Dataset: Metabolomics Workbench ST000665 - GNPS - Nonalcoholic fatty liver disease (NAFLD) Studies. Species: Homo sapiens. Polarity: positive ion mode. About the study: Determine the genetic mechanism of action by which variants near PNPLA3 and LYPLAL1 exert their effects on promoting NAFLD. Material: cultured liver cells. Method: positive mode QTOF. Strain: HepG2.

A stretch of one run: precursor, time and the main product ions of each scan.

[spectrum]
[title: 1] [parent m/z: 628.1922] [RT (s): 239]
# m/e	Relative intensity
73.0480	3
147.0653	1
149.0445	2
207.0320	6
223.0632	26
225.0423	2
241.0736	3
266.9990	21
281.0513	22
285.0095	3
297.0832	9
299.0613	2
341.0177	20
355.0701	94
359.0275	1
371.1017	100
389.1115	2
429.0888	17
445.1189	29
593.1559	8
611.1662	5
628.1945	50

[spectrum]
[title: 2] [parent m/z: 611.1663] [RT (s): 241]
# m/e	Relative intensity
195.0394	30
201.0400	14
217.0158	23
221.0795	19
266.9943	22
282.0578	8
355.0708	100
371.0654	11
371.1047	59
401.1861	6
401.2738	12
416.2148	9
417.1689	24
417.2104	29
417.2590	21
417.3458	6
478.3598	6
491.3419	10
551.0363	14
551.2476	10
593.1541	11
609.1432	11

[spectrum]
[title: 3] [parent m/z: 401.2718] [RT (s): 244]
# m/e	Relative intensity
141.0520	1
157.1024	1
159.1181	1
207.0851	1
207.1449	1
209.0846	1
248.1079	1
261.1150	2
289.0714	3
296.9575	1
325.2848	1
340.9746	1
341.0932	2
365.3175	1
383.3276	4
401.2712	100

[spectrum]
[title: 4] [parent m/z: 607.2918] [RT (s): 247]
# m/e	Relative intensity
195.0344	1
217.0177	52
301.1439	3
411.9656	2
413.2654	100
466.3991	1
489.2534	1
607.2927	39

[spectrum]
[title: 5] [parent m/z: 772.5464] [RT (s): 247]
# m/e	Relative intensity
177.1112	4
184.0728	63
293.2105	5
309.1865	4
311.2646	6
313.2741	6
341.3451	4
391.2765	5
392.2852	5
393.2905	5
531.3917	7
595.4629	5
613.4521	9
613.4854	43
631.4932	71
654.4117	9
712.4786	7
736.4900	14
754.5289	100
754.5730	16
755.5834	29
755.6411	4

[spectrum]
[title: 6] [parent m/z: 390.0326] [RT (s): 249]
# m/e	Relative intensity
98.9797	5
114.9474	2
116.9653	44
117.9745	28
134.9790	10
149.0211	18
195.0364	84
195.0618	2
196.0396	100
245.2243	8
311.3040	21
355.2845	3
355.3103	13
372.0606	58
373.3348	15

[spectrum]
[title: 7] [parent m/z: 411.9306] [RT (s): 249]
# m/e	Relative intensity
57.0735	7
100.1146	3
149.0256	100
150.0305	54
151.0291	45
151.0388	7
152.0282	14
152.0373	65
167.0379	4
169.0367	7
232.9747	9
395.2928	17

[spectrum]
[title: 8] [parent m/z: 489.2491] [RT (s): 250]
# m/e	Relative intensity
81.0732	2
98.0963	1
98.9776	4
99.0899	1
117.0037	2
160.9898	16
169.0852	1
169.0954	7
187.0952	9
195.0465	2
204.9813	28
205.0023	4
222.9901	11
237.0785	4
265.0146	3
273.1117	13
291.1350	9
317.1057	62
335.1167	25
377.1181	3
377.1326	18
489.2490	100

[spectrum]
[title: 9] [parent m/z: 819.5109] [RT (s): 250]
# m/e	Relative intensity
184.0720	1
429.2391	100
642.5093	1
660.5305	3
678.5242	2
783.5096	1
783.5342	1
801.5496	7
819.5141	13

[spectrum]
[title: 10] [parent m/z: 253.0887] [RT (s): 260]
# m/e	Relative intensity
59.0628	43
88.9376	2
114.9522	3
116.9686	68
134.9787	6
152.9890	3
195.0361	100
253.0899	12

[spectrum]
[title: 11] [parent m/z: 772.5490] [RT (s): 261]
# m/e	Relative intensity
184.0725	15
613.4772	5
631.4926	7
736.4792	1
754.5222	10
755.5401	1
770.0473	1
772.5423	100

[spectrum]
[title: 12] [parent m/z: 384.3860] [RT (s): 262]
# m/e	Relative intensity
59.0640	3
85.0664	3
103.0755	2
116.9686	2
132.1063	2
149.0208	3
193.0029	2
285.0312	5
324.3595	3
325.3276	3
336.3626	4
338.3377	3
339.3453	2
348.3656	4
349.0344	2
349.3483	3
366.3719	28
367.2059	2
367.2654	4
367.3465	4
367.3648	3
384.3827	100

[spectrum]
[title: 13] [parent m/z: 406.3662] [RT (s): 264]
# m/e	Relative intensity
57.0720	2
71.0902	2
81.0704	1
116.9688	4
149.0269	8
149.0414	3
150.0277	7
153.1296	3
184.0702	5
195.0307	4
207.0326	8
217.0234	2
223.0631	16
281.0464	1
297.0713	3
364.1890	8
371.2894	1
389.1195	2
389.2963	1
389.3255	5
389.3492	4
406.3672	100

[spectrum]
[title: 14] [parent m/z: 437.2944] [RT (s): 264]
# m/e	Relative intensity
59.0628	7
71.0925	2
100.1121	1
149.0228	3
150.0260	2
184.0731	1
256.9635	7
323.1153	1
338.3450	7
377.2722	100
378.2773	4
392.2839	4
395.2818	12
437.2886	3

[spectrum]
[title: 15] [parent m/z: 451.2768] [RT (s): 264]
# m/e	Relative intensity
59.0627	56
60.0635	7
60.0827	3
195.0368	14
240.0853	4
390.9581	37
392.2541	21
393.2675	5
451.2808	100

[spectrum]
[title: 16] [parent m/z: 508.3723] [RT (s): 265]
# m/e	Relative intensity
100.1145	2
116.9699	2
135.1190	1
155.0111	2
195.0343	9
196.0397	5
272.2962	1
312.3658	1
313.3731	3
314.3663	2
336.3615	28
354.3699	15
379.1683	3
435.2274	1
463.3699	6
490.3589	15
490.3903	3
491.2929	6
502.9815	1
508.3770	100

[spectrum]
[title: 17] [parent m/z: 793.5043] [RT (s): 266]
# m/e	Relative intensity
184.0716	36
185.0768	5
195.0350	4
311.2577	100
385.2742	69
401.1872	17
415.2123	5
454.9760	4
599.5342	16
610.4627	5
621.4802	6
621.5167	7
634.4743	4
652.4721	15
652.5251	6
733.2115	5
734.4352	20
735.5485	4
735.5681	17
757.4777	5
775.5179	5
775.5690	16

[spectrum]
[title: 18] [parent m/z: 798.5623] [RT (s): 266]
# m/e	Relative intensity
184.0728	11
299.2582	4
339.2893	2
341.3094	1
385.2740	3
391.2832	2
521.4536	1
557.4114	1
615.4562	1
615.4968	1
621.4825	1
639.4970	9
657.5082	5
680.4377	1
738.5688	1
739.4477	1
739.4771	1
762.5049	1
780.5345	17
781.4977	2
795.9521	1
798.5541	100

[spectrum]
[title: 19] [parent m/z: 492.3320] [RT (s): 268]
# m/e	Relative intensity
83.0829	5
100.1122	37
193.0905	11
195.0364	18
251.0432	8
298.2976	6
298.3107	17
298.3321	8
307.1083	12
339.2873	8
339.3032	10
363.1715	74
363.2587	6
369.0122	8
393.3231	4
411.0859	16
419.2340	57
457.3240	23
457.3376	11
475.2968	69
475.3275	16
492.3326	100

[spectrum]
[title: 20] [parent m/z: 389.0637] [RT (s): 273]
# m/e	Relative intensity
116.9682	29
134.9788	4
152.9885	2
195.0361	100
329.0056	1
371.0549	19
389.0657	6

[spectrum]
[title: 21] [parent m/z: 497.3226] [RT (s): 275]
# m/e	Relative intensity
98.9761	1
159.0426	1
160.0096	1
184.0751	1
193.0867	1
239.1438	1
283.1799	1
284.1866	1
361.2710	4
375.2779	2
376.2820	5
377.2894	32
394.2910	1
395.2856	1
395.3052	2
436.3057	5
436.3393	1
437.2714	1
437.3141	59
438.3099	4
480.3977	1
497.3239	100

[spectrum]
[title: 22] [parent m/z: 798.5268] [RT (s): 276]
# m/e	Relative intensity
124.9989	1
184.0727	25
299.2578	3
339.2852	2
341.3009	1
385.2704	2
461.2431	1
475.3423	1
477.3625	1
621.4935	2
639.4968	12
657.5004	6
657.5305	2
739.4774	2
762.5129	2
780.5475	100
781.5065	2
795.9360	1
795.9966	2

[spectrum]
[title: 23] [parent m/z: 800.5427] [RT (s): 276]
# m/e	Relative intensity
184.0727	24
339.2907	4
341.3033	2
403.2831	5
403.3014	1
436.3039	1
463.3398	1
559.4352	1
613.5057	1
623.4918	2
641.5143	32
658.3972	2
659.5251	9
668.5480	5
682.4454	3
686.5583	2
740.6251	12
764.5172	10
766.5141	3
781.5755	2
782.5568	100
783.5465	2

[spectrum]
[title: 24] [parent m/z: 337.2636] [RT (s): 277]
# m/e	Relative intensity
59.0637	25
69.0710	16
79.0593	10
81.0734	6
116.9686	3
126.0922	3
147.1209	14
174.9193	3
195.0334	43
201.0521	39
216.9531	21
238.0860	35
277.0302	4
277.0420	8
279.0951	100
320.2914	4
321.3114	17

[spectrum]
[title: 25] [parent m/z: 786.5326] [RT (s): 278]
# m/e	Relative intensity
184.0732	83
285.2427	11
309.2465	20
311.2585	77
335.2639	3
337.2764	4
359.2659	3
361.2729	72
363.2892	26
387.2859	11
449.3276	4
449.3587	6
597.4860	18
613.0253	3
627.4935	11
627.5134	6
645.5027	15
645.5428	4
750.4865	5
751.4825	10
768.5458	100
769.5035	38

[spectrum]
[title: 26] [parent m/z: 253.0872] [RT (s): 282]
# m/e	Relative intensity
59.0625	37
88.9373	2
114.9514	3
116.9683	60
134.9786	5
152.9879	2
195.0359	100
253.0885	12

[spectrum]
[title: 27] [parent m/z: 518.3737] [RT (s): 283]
# m/e	Relative intensity
100.1141	6
249.0674	8
304.1666	1
305.1291	25
360.3257	1
361.1927	85
417.2545	60
473.3138	100
518.3779	86

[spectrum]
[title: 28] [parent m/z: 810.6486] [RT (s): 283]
# m/e	Relative intensity
184.0741	11
249.0650	2
309.2426	5
311.2580	7
361.1917	16
385.2721	7
387.2912	8
417.2510	27
471.8238	2
473.3166	100
621.4850	75
621.5428	2
625.5197	3
651.5322	4
669.4913	2
669.5264	3
751.4832	8
751.5211	3
757.4748	3
792.5436	22
793.5043	19
810.6444	25

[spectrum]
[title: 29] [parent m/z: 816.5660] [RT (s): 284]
# m/e	Relative intensity
184.0734	11
195.0359	2
317.2124	1
339.2803	1
341.3066	3
464.3155	1
477.3531	1
479.3728	1
531.4037	1
621.4762	1
639.4974	5
654.4421	1
657.5007	4
657.5528	1
675.5135	7
737.4704	1
756.5165	1
758.5419	1
780.5101	2
780.5623	1
798.5366	11
816.5610	100

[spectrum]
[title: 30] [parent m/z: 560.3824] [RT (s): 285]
# m/e	Relative intensity
88.0767	11
100.1117	1
195.0348	1
249.0652	2
287.1851	1
305.1302	4
313.2687	2
361.1919	20
417.2540	19
441.9743	1
464.9793	1
473.3173	36
483.3916	1
525.4102	2
525.4322	1
543.4379	1
560.3854	100

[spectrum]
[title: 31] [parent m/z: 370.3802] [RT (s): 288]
# m/e	Relative intensity
59.0622	100
59.9042	1
83.0871	2
100.1109	3
100.1199	1
116.9630	2
135.1157	2
195.0369	1
227.1329	1
265.9937	1
282.3137	2
312.3246	12
317.2451	2
335.1645	2
352.3644	3
352.3919	9
353.3440	4
370.3808	44

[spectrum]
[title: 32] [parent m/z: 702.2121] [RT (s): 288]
# m/e	Relative intensity
73.0476	3
149.0440	2
207.0318	6
223.0634	21
266.9986	18
281.0514	27
285.0082	3
297.0813	15
299.0616	3
315.0932	4
341.0182	45
355.0697	92
359.0297	4
371.1010	86
429.0879	60
445.1191	58
503.1064	3
519.1356	5
651.1404	4
667.1753	18
685.1913	3
702.2121	100

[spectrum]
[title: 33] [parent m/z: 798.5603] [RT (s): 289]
# m/e	Relative intensity
184.0735	12
339.2907	3
341.3078	1
393.2993	1
437.3281	1
461.3608	1
462.2949	1
544.3386	1
609.4771	1
615.4933	3
621.4528	1
621.4854	1
639.4980	10
657.5092	5
739.4823	3
762.5035	1
764.5142	1
780.5299	22
781.5038	1
798.5563	100

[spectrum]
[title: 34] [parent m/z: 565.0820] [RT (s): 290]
# m/e	Relative intensity
116.9688	3
159.0132	1
195.0361	29
268.9489	4
310.9957	5
329.0070	11
353.0464	6
371.0539	100
453.1077	1
509.1717	1
509.1955	1
565.0814	7

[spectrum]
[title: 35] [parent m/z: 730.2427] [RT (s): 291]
# m/e	Relative intensity
184.0738	8
341.0438	1
355.0746	1
371.0869	1
429.0896	2
536.4413	1
536.4601	1
571.4507	2
571.4822	3
589.4524	2
589.4839	18
712.4846	2
727.8787	1
730.2443	100

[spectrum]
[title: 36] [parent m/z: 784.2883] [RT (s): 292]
# m/e	Relative intensity
83.0862	2
100.1132	22
135.0637	2
184.0736	28
268.2105	2
284.3307	2
339.2936	5
341.2999	4
623.5007	3
624.5055	8
624.5313	2
625.5122	44
643.5180	10
643.5449	5
721.4724	5
721.5079	4
724.1548	7
724.5165	2
725.4573	7
766.4754	3
766.5397	80
784.2935	100

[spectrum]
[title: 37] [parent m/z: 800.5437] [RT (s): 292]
# m/e	Relative intensity
184.0736	39
303.2274	1
311.2599	2
325.2739	2
339.2919	7
341.3020	4
375.2909	2
517.3879	8
559.4329	3
623.4973	5
640.4019	9
641.5132	44
658.4017	3
659.5233	19
682.4415	5
741.4846	2
764.5229	10
782.5510	100
783.5038	2
797.9855	2

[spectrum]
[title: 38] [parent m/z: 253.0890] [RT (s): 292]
# m/e	Relative intensity
59.0633	41
88.9369	2
114.9530	3
116.9685	71
134.9782	6
152.9895	3
195.0368	100
253.0893	8

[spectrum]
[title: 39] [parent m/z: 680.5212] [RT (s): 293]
# m/e	Relative intensity
59.0631	5
86.0979	1
125.0005	1
184.0730	34
284.3321	3
313.2840	1
363.2410	1
560.3550	1
627.2630	3
662.4096	1
663.4377	2
663.4689	1
678.2093	1
680.5138	100

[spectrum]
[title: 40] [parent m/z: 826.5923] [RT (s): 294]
# m/e	Relative intensity
184.0733	13
325.2697	2
326.2760	1
327.2800	1
337.2563	1
363.2905	1
385.2670	1
386.2700	1
549.4853	2
667.5396	2
685.5309	1
741.5381	1
767.4407	1
791.5175	1
808.4973	1
808.5746	37
809.5318	4
823.9113	1
826.5847	100

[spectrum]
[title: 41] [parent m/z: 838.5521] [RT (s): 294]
# m/e	Relative intensity
184.0719	3
284.3319	3
337.2760	4
339.2889	4
359.2599	2
361.2735	7
363.2863	10
385.2693	3
387.2917	4
561.4871	17
639.5009	2
649.5110	2
679.5031	5
697.5054	5
779.4791	7
795.4793	5
803.4904	2
820.5576	3
820.5917	3
821.5213	6
821.5596	3
838.5447	100

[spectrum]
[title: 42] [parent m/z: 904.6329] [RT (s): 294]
# m/e	Relative intensity
184.0711	1
195.0383	1
284.3311	67
363.2830	1
385.2697	2
605.5501	3
625.5266	2
626.5086	1
627.5208	3
627.5447	1
709.3802	1
844.4647	3
844.5115	2
846.5359	2
887.5280	3
887.6578	1
904.6298	100

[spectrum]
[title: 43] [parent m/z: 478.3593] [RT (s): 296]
# m/e	Relative intensity
116.9681	13
134.9789	3
152.9886	1
195.0364	100
284.3314	39
478.3611	19

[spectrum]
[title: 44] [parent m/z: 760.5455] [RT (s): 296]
# m/e	Relative intensity
184.0728	100
339.2934	3
341.3050	6
600.4932	4
601.5166	85
619.5166	20
702.4979	4
742.5339	58
758.1098	4

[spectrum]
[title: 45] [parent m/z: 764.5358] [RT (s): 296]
# m/e	Relative intensity
184.0723	2
265.2556	1
311.2580	89
325.2706	2
339.2893	100
573.4916	1
575.5005	12
623.5010	12
711.4915	2
729.5042	10
746.5020	1
747.5134	40
764.5365	64

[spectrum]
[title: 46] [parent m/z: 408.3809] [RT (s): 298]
# m/e	Relative intensity
57.0712	3
71.0884	4
113.1335	4
149.0239	100
167.0335	17
184.0796	5
195.0363	5
195.1181	3
195.1335	1
261.1610	7
269.9540	2
278.2853	2
279.1580	7
284.3297	3
285.3402	2
309.0428	4
373.3240	2
378.2528	1
391.2840	36
391.3049	5
391.3358	11
408.3807	10

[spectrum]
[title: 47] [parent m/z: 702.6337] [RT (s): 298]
# m/e	Relative intensity
184.0733	48
281.0527	2
284.3311	100
341.0178	4
355.0706	4
371.1004	3
429.0867	3
445.1307	2
519.4360	2
561.4399	3
684.5645	1
699.3365	1
702.6349	20

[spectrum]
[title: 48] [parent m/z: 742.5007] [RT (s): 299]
# m/e	Relative intensity
163.1149	1
177.1262	1
195.0340	1
203.1917	2
243.1695	1
284.3267	3
335.2243	1
339.2888	3
341.3028	3
558.4690	1
559.4719	3
559.5101	1
581.6072	1
583.4747	10
601.4845	56
626.2656	1
683.4714	5
707.5792	3
724.4543	2
724.4877	17
740.0783	1
742.4943	100

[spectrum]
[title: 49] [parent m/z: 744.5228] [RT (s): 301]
# m/e	Relative intensity
59.0625	2
171.1165	1
184.0719	10
284.3264	1
298.3450	1
311.2569	1
335.2317	1
339.2858	3
341.2929	3
341.3111	5
349.2676	2
550.3782	1
585.4854	30
601.4661	1
602.5299	2
603.5002	21
603.5537	1
619.0611	1
629.5538	1
726.5000	45
727.5394	3
744.5160	100

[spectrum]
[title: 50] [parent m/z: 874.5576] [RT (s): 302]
# m/e	Relative intensity
184.0726	3
293.2229	1
375.2884	100
382.1774	1
385.2729	94
518.1604	8
597.4925	2
680.5119	1
685.5170	3
775.5706	3
816.5717	11
821.5059	3
839.5201	11
856.5822	3
856.6165	1
857.5291	35
874.5621	76

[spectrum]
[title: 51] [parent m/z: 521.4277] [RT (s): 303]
# m/e	Relative intensity
59.0617	29
59.0701	5
116.9693	23
195.0344	100
196.0394	14
237.0859	79
237.1108	3
238.0809	29
326.3683	8
503.4819	5
504.3040	20
521.4241	95

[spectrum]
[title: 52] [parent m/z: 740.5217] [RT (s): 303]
# m/e	Relative intensity
100.1132	3
184.0715	7
184.0777	4
245.2255	2
339.2979	2
341.3062	4
364.2686	2
393.2936	3
423.2640	2
546.4899	3
551.4766	3
557.4619	5
599.4454	4
599.4929	61
599.5362	3
641.5071	3
669.5497	7
681.4695	5
687.4863	3
722.5050	9
723.5330	4
740.5175	100

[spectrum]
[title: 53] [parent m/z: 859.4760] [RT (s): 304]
# m/e	Relative intensity
184.0741	4
185.0748	1
195.0386	1
339.2891	4
367.1920	1
385.2720	3
457.1990	2
475.2148	1
503.1862	22
521.2077	5
599.4993	2
759.5447	1
760.5539	1
783.5668	2
799.5049	1
800.5842	2
801.5801	18
803.6423	1
841.5784	3
856.7141	1
856.7649	1
859.4797	100

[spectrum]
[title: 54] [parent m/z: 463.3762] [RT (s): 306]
# m/e	Relative intensity
59.0642	8
139.0762	12
177.0918	26
179.0684	8
179.1151	7
195.0369	29
307.2993	4
315.0164	57
359.0081	14
403.2138	32
417.3807	15
427.3534	41
445.3708	100

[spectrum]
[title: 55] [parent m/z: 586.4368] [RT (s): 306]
# m/e	Relative intensity
100.1118	10
116.9662	3
195.0370	17
196.0385	5
259.1464	2
263.0832	2
284.3280	2
285.2365	2
299.2585	6
311.2557	3
319.1483	3
373.0816	2
375.2085	17
431.2694	18
456.3503	2
487.3306	24
533.4407	3
551.4310	2
551.4620	11
551.5197	2
569.3878	2
586.4349	100

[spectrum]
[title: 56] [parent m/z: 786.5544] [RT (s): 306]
# m/e	Relative intensity
184.0723	100
311.2637	4
339.3010	4
597.4860	25
603.4955	6
627.5243	26
645.4907	10
645.5340	13
727.4676	11
728.5139	8
768.5439	70
784.0248	5

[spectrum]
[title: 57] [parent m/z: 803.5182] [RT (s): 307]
# m/e	Relative intensity
184.0725	38
185.0754	5
311.2587	3
312.2645	4
325.2734	4
326.2731	4
337.2733	2
339.2893	24
352.2957	2
363.2844	3
364.2990	5
377.3040	8
378.2946	2
378.3123	5
385.2705	12
644.5342	6
662.5200	2
750.5253	2
767.5208	2
768.5162	2
785.5771	100
786.5323	9

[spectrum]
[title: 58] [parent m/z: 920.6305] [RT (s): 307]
# m/e	Relative intensity
100.1132	2
184.0730	2
339.2889	8
339.2989	2
385.2705	3
385.2787	2
503.1865	7
504.1847	8
536.3752	1
625.5163	2
625.5414	1
643.5329	1
726.4937	9
726.5359	2
859.4771	1
860.4805	58
860.6049	1
861.4933	1
903.5421	6
920.6371	100

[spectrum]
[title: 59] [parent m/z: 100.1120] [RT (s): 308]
# m/e	Relative intensity
53.0408	3
55.0572	100
83.0874	71
100.1139	56

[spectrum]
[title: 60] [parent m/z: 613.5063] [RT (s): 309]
# m/e	Relative intensity
59.0617	16
116.9687	5
134.9816	2
195.0354	89
281.0554	3
282.0449	2
284.3238	3
285.3325	2
327.2871	2
355.0765	2
419.3754	2
458.0088	1
542.5463	2
550.5342	2
560.4634	2
560.5203	7
578.4802	3
578.5240	2
596.4734	2
596.4831	3
596.5314	2
613.5127	100

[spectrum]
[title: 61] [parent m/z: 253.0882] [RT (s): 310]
# m/e	Relative intensity
59.0624	40
88.9376	3
114.9518	3
116.9680	71
134.9778	7
152.9887	2
195.0363	100
253.0886	9

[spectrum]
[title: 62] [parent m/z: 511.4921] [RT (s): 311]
# m/e	Relative intensity
59.0641	37
195.0381	1
265.2670	3
284.3271	16
493.4852	4
511.4942	100

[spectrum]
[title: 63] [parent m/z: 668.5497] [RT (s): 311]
# m/e	Relative intensity
100.1122	10
165.1260	4
195.0363	10
213.1144	11
339.2859	27
341.2953	3
351.2563	15
353.2645	3
395.2924	4
451.3742	11
493.3881	3
495.3548	8
517.4289	5
519.3997	5
527.4403	6
533.4244	3
615.4992	34
633.4094	4
633.5083	40
651.4286	10
651.5220	3
668.5527	100
